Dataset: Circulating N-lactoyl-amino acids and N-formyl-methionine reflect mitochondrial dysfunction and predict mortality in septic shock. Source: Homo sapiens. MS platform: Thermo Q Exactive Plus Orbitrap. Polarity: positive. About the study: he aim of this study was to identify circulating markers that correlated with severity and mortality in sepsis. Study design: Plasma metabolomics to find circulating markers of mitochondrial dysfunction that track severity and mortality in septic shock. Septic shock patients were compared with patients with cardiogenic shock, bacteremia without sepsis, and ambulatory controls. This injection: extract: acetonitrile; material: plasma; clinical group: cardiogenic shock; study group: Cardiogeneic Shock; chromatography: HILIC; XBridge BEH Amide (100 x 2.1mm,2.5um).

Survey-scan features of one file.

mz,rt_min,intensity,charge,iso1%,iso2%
148.043,4.57,1.6e5,-,-,-
458.155,4.57,1.6e5,-,-,-
159.065,4.57,1.5e5,-,-,-
252.109,4.57,1.3e5,-,-,-
102.037,4.57,1.2e5,-,-,-
137.071,4.57,1.2e5,-,-,-
443.145,4.57,1.2e5,-,-,-
283.140,4.57,1.1e5,-,-,-
288.087,4.57,1.0e5,-,-,-
189.123,4.57,8.5e4,-,-,-
501.199,4.57,8.0e4,-,-,-
90.055,4.57,7.6e4,-,-,-
206.102,4.57,7.5e4,-,-,-
262.038,4.59,1.6e6,1,10,-
224.113,4.59,9.2e5,-,-,-
262.069,4.59,6.8e5,-,-,-
306.002,4.59,6.5e5,1,9,-
203.053,4.59,6.4e5,-,-,-
163.053,4.59,5.2e5,-,-,-
165.014,4.59,3.4e5,-,-,-
147.112,4.59,2.5e5,-,-,-
153.022,4.59,2.1e5,-,-,-
508.138,4.59,1.8e5,-,-,-
598.239,4.59,1.7e5,-,-,-
195.113,4.59,1.2e5,-,-,-
125.071,4.59,1.2e5,-,-,-
234.087,4.59,1.1e5,-,-,-
194.102,4.59,1.1e5,-,-,-
196.985,4.61,5.0e5,-,-,-
284.020,4.61,3.0e5,-,-,-
507.146,4.61,1.1e5,-,-,-
335.217,4.63,2.0e5,-,-,-
361.233,4.63,1.9e5,-,-,-
502.191,4.63,1.7e5,-,-,-
627.167,4.63,9.5e4,-,-,-
327.984,4.63,9.4e4,-,-,-
935.315,4.63,8.5e4,-,-,-
260.149,4.65,1.3e6,1,20,-
328.139,4.65,3.4e5,-,-,-
104.102,4.65,1.8e5,-,-,-
246.133,4.65,1.7e5,-,-,-
329.207,4.65,1.6e5,-,-,-
364.252,4.65,9.2e4,-,-,-
614.361,4.65,8.8e4,-,-,-
156.042,4.67,1.8e6,-,-,-
182.058,4.67,1.1e6,-,-,-
273.121,4.67,6.1e5,-,-,-
299.137,4.67,5.9e5,-,-,-
128.953,4.67,5.7e5,-,-,-
320.229,4.67,4.2e5,-,-,-
343.223,4.67,3.8e5,-,-,-
262.178,4.67,3.4e5,-,-,-
317.207,4.67,2.5e5,-,-,-
212.092,4.67,2.0e5,-,-,-
350.121,4.67,1.9e5,-,-,-
158.040,4.67,1.7e5,-,-,-
80.948,4.67,1.3e5,-,-,-
334.159,4.67,1.2e5,-,-,-
386.116,4.67,8.7e4,-,-,-
200.041,4.69,5.2e5,-,-,-
346.245,4.69,4.4e5,-,-,-
129.102,4.69,4.1e5,-,-,-
152.068,4.69,2.3e5,-,-,-
294.214,4.69,1.8e5,-,-,-
248.199,4.69,1.7e5,-,-,-
800.081,4.69,1.2e5,-,-,-
88.039,4.69,1.0e5,-,-,-
144.115,4.71,3.9e5,-,-,-
118.096,4.71,3.0e5,-,-,-
190.107,4.71,2.8e5,-,-,-
408.074,4.71,1.7e5,-,-,-
144.129,4.71,1.4e5,-,-,-
611.343,4.71,8.7e4,-,-,-
104.103,4.73,1.4e6,-,-,-
203.150,4.73,1.4e6,1,11,-
110.071,4.73,6.1e5,-,-,-
178.086,4.73,3.3e5,-,-,-
104.117,4.73,2.3e5,-,-,-
178.059,4.73,2.2e5,-,-,-
104.094,4.73,2.1e5,-,-,-
245.948,4.73,1.9e5,-,-,-
260.054,4.73,1.3e5,-,-,-
449.005,4.73,8.7e4,-,-,-
408.098,4.73,8.2e4,-,-,-
244.079,4.75,1.0e6,-,-,-
293.056,4.75,9.3e5,1,14,-
98.096,4.75,7.6e5,-,-,-
233.063,4.75,5.9e5,-,-,-
228.010,4.75,5.1e5,-,-,-
271.075,4.75,4.8e5,-,-,-
643.379,4.75,4.7e5,1,42,-
427.023,4.75,4.6e5,-,-,-
648.335,4.75,4.1e5,-,-,-
433.031,4.75,4.0e5,-,-,-
258.109,4.75,2.4e5,-,-,-
126.066,4.75,1.9e5,-,-,-
148.114,4.75,1.7e5,-,-,-
309.030,4.75,1.6e5,-,-,-
251.196,4.77,1.1e6,1,12,-
539.187,4.77,1.0e6,1,20,-
